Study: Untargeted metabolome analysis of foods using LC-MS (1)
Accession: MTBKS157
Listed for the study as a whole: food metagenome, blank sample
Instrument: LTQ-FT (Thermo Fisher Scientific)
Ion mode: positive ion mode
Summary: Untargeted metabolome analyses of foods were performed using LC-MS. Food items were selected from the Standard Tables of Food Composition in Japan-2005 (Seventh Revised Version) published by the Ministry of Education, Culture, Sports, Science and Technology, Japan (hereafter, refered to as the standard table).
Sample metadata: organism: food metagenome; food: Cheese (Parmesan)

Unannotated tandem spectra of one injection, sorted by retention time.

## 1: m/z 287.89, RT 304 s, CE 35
188.99 | 0.221
240.27 | 0.523
242.16 | 0.265
245.21 | 0.259
246.86 | 0.839
252.10 | 0.224
259.13 | 0.199
260.06 | 0.227
264.40 | 0.247
265.13 | 0.118
266.86 | 0.891
269.22 | 1.000
270.30 | 0.340
273.40 | 0.210

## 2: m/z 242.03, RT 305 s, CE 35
152.73 | 0.013
158.90 | 0.012
197.78 | 0.023
200.89 | 1.000
214.03 | 0.042
221.35 | 0.063
223.71 | 0.051
224.40 | 0.024
232.57 | 0.034

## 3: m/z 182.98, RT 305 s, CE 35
141.88 | 1.000
159.79 | 0.024
165.00 | 0.050

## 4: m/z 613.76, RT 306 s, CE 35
336.24 | 0.239
593.86 | 1.000

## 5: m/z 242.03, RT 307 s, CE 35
104.80 | 0.019
144.20 | 0.013
200.91 | 1.000
205.17 | 0.012
205.93 | 0.026
214.86 | 0.020
224.19 | 0.080
230.08 | 0.024

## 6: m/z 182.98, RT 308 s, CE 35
139.05 | 0.012
141.84 | 1.000
159.69 | 0.019
164.94 | 0.043

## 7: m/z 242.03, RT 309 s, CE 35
155.81 | 0.012
200.88 | 1.000
213.99 | 0.079
218.92 | 0.018
224.11 | 0.012

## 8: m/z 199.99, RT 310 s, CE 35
80.27 | 0.018
85.18 | 0.010
96.02 | 0.021
97.80 | 0.016
138.17 | 0.012
140.34 | 0.011
154.97 | 0.021
155.70 | 0.014
158.91 | 1.000
176.97 | 0.027
181.34 | 0.010
182.09 | 0.026
183.13 | 0.019
186.61 | 0.024

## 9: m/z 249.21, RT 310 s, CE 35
114.83 | 0.274
121.07 | 0.034
157.09 | 0.034
172.98 | 1.000
175.06 | 0.172
193.16 | 0.154
203.06 | 0.239
204.69 | 0.034
206.99 | 0.077
208.97 | 0.306
218.53 | 0.049
221.00 | 0.146
231.01 | 0.166
236.88 | 0.173

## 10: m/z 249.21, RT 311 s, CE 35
98.84 | 0.027
100.96 | 0.060
114.96 | 0.227
116.92 | 0.110
127.03 | 0.025
164.92 | 0.030
172.91 | 1.000
174.74 | 0.039
187.08 | 0.036
203.06 | 0.176
220.80 | 0.052
229.55 | 0.078
231.07 | 0.219
237.49 | 0.050

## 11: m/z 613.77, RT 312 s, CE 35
479.03 | 1.000
541.78 | 0.627
554.87 | 0.421
595.53 | 0.211

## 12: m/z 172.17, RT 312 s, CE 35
113.06 | 0.089
130.96 | 1.000
140.90 | 0.012
148.69 | 0.034
150.86 | 0.148
151.47 | 0.035
153.80 | 0.182
159.46 | 0.044

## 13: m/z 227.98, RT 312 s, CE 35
185.25 | 0.013
186.86 | 1.000
191.07 | 0.018
198.79 | 0.010
199.89 | 0.033
207.23 | 0.021
209.04 | 0.036
210.02 | 0.034

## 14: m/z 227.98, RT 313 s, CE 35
121.22 | 0.013
186.85 | 1.000
191.24 | 0.013
192.01 | 0.035
204.93 | 0.013
209.84 | 0.051
212.13 | 0.012

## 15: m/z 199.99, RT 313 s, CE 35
108.22 | 0.017
110.32 | 0.016
110.95 | 0.019
113.19 | 0.011
116.96 | 0.011
141.05 | 0.014
143.35 | 0.012
158.86 | 1.000
163.18 | 0.019
165.14 | 0.014
176.74 | 0.028
181.99 | 0.016

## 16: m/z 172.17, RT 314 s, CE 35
69.00 | 0.019
85.95 | 0.017
88.99 | 0.014
94.25 | 0.019
114.01 | 0.015
125.98 | 0.050
130.91 | 1.000
143.81 | 0.039
148.87 | 0.027
150.89 | 0.081
151.49 | 0.038
154.09 | 0.130
156.83 | 0.020
171.93 | 0.015

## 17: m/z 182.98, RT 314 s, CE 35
122.95 | 0.014
141.83 | 1.000
159.72 | 0.026
165.01 | 0.031

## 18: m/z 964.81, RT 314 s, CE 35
507.11 | 1.000
918.60 | 0.385
946.34 | 0.331
957.91 | 0.448

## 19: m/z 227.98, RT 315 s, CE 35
156.22 | 0.021
186.94 | 1.000
191.24 | 0.013
200.32 | 0.031
210.22 | 0.014
228.14 | 0.011

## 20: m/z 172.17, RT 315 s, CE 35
112.85 | 0.055
121.09 | 0.015
126.07 | 0.047
130.80 | 1.000
143.98 | 0.023
149.03 | 0.042
151.04 | 0.153
152.10 | 0.043
153.93 | 0.106

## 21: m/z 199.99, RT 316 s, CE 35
83.91 | 0.015
84.84 | 0.012
154.06 | 0.014
158.86 | 1.000
176.83 | 0.023
182.02 | 0.046
185.97 | 0.023
191.20 | 0.016

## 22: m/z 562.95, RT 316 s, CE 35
434.01 | 0.109
471.72 | 0.717
474.67 | 0.169
512.75 | 0.216
516.74 | 0.226
521.60 | 0.086
530.78 | 0.664
533.48 | 0.204
537.91 | 0.192
544.90 | 0.749
557.82 | 1.000

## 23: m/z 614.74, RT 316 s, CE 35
301.26 | 0.181
473.40 | 0.189
560.52 | 0.250
562.55 | 0.257
591.83 | 0.577
597.21 | 0.148
599.69 | 0.204
605.76 | 1.000

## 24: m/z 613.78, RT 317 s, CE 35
291.64 | 0.124
397.20 | 0.253
475.80 | 0.221
509.97 | 0.259
512.12 | 0.083
523.80 | 0.123
560.25 | 0.299
569.75 | 0.420
572.29 | 0.113
586.71 | 0.365
604.68 | 1.000

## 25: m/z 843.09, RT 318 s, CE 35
794.72 | 1.000

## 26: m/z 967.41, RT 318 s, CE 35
623.27 | 1.000
945.96 | 0.645

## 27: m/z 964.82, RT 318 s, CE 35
410.62 | 1.000
792.20 | 0.905

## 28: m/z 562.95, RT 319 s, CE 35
251.49 | 1.000
473.20 | 0.245

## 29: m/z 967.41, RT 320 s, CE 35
542.87 | 1.000
839.70 | 0.353

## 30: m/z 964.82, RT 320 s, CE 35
275.02 | 0.732
369.42 | 1.000
372.38 | 0.433

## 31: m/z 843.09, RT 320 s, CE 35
781.98 | 1.000
825.49 | 0.088

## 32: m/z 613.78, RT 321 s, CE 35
433.41 | 0.381
517.07 | 0.932
543.87 | 0.561
568.11 | 0.227
584.44 | 0.982
589.52 | 0.377
596.03 | 1.000

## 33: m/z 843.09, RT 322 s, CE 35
588.50 | 0.132
737.61 | 0.905
743.62 | 0.145
760.63 | 0.749
804.68 | 0.107
825.56 | 1.000

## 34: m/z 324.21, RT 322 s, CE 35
213.03 | 0.016
241.05 | 0.014
268.16 | 0.264
269.20 | 1.000
270.99 | 0.035
278.94 | 0.036
284.02 | 0.018
288.80 | 0.050
297.33 | 0.013
304.05 | 0.011
306.88 | 0.078
307.48 | 0.014

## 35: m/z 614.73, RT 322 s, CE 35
190.17 | 0.789
381.31 | 0.930
531.66 | 0.930
544.09 | 1.000
565.75 | 0.790

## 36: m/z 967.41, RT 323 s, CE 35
507.57 | 0.228
861.77 | 0.228
950.09 | 1.000

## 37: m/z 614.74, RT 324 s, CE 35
185.68 | 0.229
381.44 | 0.177
443.00 | 1.000
501.99 | 0.213
517.05 | 0.166
535.01 | 0.107
556.22 | 0.203
595.56 | 0.116
597.15 | 0.398

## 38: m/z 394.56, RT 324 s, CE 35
148.84 | 0.551
151.93 | 0.148
335.09 | 0.778
352.92 | 0.249
353.92 | 0.377
375.60 | 0.176
376.47 | 0.360
379.15 | 1.000

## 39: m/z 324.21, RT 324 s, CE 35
212.12 | 0.017
229.49 | 0.010
253.30 | 0.015
264.58 | 0.012
268.17 | 0.275
269.25 | 1.000
271.05 | 0.010
279.88 | 0.013
283.79 | 0.034
288.94 | 0.054
307.14 | 0.066
313.74 | 0.012

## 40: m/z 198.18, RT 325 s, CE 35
68.98 | 0.257
78.90 | 0.121
81.09 | 0.112
82.92 | 0.305
95.07 | 0.172
96.96 | 0.424
99.91 | 0.112
106.90 | 0.183
108.96 | 0.132
120.91 | 0.224
128.08 | 0.164
135.17 | 0.149
156.67 | 1.000
180.04 | 0.324

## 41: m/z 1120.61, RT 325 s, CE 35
1105.13 | 1.000

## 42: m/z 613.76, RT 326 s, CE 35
503.72 | 1.000
554.87 | 0.396

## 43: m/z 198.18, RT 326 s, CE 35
68.84 | 0.218
82.95 | 0.535
95.08 | 0.140
96.99 | 0.531
99.98 | 0.229
110.96 | 0.332
120.91 | 0.544
128.05 | 0.247
139.04 | 0.151
141.99 | 0.224
156.97 | 1.000
170.03 | 0.210
180.10 | 0.714
189.07 | 0.168

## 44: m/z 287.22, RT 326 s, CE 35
159.93 | 0.167
183.09 | 0.127
186.80 | 0.113
199.14 | 0.104
203.06 | 0.127
210.80 | 0.073
224.99 | 0.306
227.34 | 0.110
240.67 | 0.087
242.25 | 0.177
246.01 | 1.000
246.83 | 0.094
259.67 | 0.058
268.96 | 0.391

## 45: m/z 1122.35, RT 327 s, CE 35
678.12 | 0.035
759.01 | 0.065
766.11 | 0.096
777.94 | 0.070
878.60 | 0.019
879.21 | 0.162
890.34 | 0.190
891.43 | 0.058
970.04 | 0.024
990.14 | 1.000
991.12 | 0.045
1035.79 | 0.038
1122.15 | 0.376

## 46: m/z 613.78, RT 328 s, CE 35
319.10 | 0.385
572.75 | 1.000
577.78 | 0.796

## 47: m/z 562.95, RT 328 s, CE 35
243.31 | 0.221
492.92 | 0.771
544.92 | 0.321
554.10 | 1.000
562.90 | 0.719

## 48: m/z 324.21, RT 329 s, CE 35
161.23 | 0.013
184.09 | 0.023
211.14 | 0.011
212.86 | 0.013
265.15 | 0.011
268.30 | 0.264
269.26 | 1.000
279.87 | 0.026
289.09 | 0.014
306.99 | 0.031

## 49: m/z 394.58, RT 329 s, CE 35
205.22 | 0.328
212.98 | 0.709
278.02 | 0.266
293.25 | 0.314
317.93 | 0.300
349.03 | 0.728
353.21 | 0.991
353.93 | 0.235
366.77 | 0.684
376.14 | 0.717
385.49 | 1.000

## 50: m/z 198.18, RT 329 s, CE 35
66.76 | 0.129
81.02 | 0.450
82.95 | 0.565
92.90 | 0.198
97.03 | 0.321
99.99 | 0.142
106.98 | 0.403
110.73 | 0.449
121.07 | 0.184
125.06 | 0.216
155.92 | 0.136
156.93 | 1.000
179.98 | 0.545
181.08 | 0.158

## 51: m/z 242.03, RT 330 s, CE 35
196.00 | 0.047
200.80 | 1.000
214.07 | 0.034
219.04 | 0.015
223.36 | 0.013
224.32 | 0.022

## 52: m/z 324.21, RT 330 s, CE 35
212.11 | 0.025
268.16 | 1.000

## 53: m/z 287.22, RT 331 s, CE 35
175.21 | 0.137
177.06 | 0.137
189.15 | 0.143
190.17 | 0.052
199.42 | 0.053
206.87 | 0.052
209.10 | 0.143
225.04 | 0.373
241.14 | 0.370
246.07 | 1.000
263.57 | 0.081
266.90 | 0.103
269.08 | 0.808
278.55 | 0.149

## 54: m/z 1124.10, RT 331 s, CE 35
880.92 | 0.473
992.04 | 0.426
1123.94 | 1.000

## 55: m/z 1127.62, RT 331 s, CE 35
405.75 | 1.000

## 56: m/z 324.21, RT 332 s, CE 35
212.12 | 0.028
268.12 | 1.000

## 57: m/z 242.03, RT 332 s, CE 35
197.96 | 0.036
200.87 | 1.000
218.60 | 0.039
220.86 | 0.013
224.22 | 0.020
231.58 | 0.010

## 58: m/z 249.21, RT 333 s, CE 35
100.75 | 0.085
114.83 | 0.339
116.93 | 0.121
159.03 | 0.091
172.97 | 1.000
175.05 | 0.095
176.83 | 0.031
193.39 | 0.057
202.92 | 0.171
204.54 | 0.037
219.60 | 0.026
221.02 | 0.076
228.73 | 0.024
230.93 | 0.228

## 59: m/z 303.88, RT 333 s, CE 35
218.86 | 0.030
236.55 | 0.011
259.99 | 0.011
262.82 | 1.000
280.85 | 0.183
283.33 | 0.206
284.94 | 0.032
286.10 | 0.023
292.09 | 0.127

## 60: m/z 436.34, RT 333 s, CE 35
347.93 | 0.051
363.65 | 0.059
389.82 | 0.079
391.09 | 1.000
419.44 | 0.112
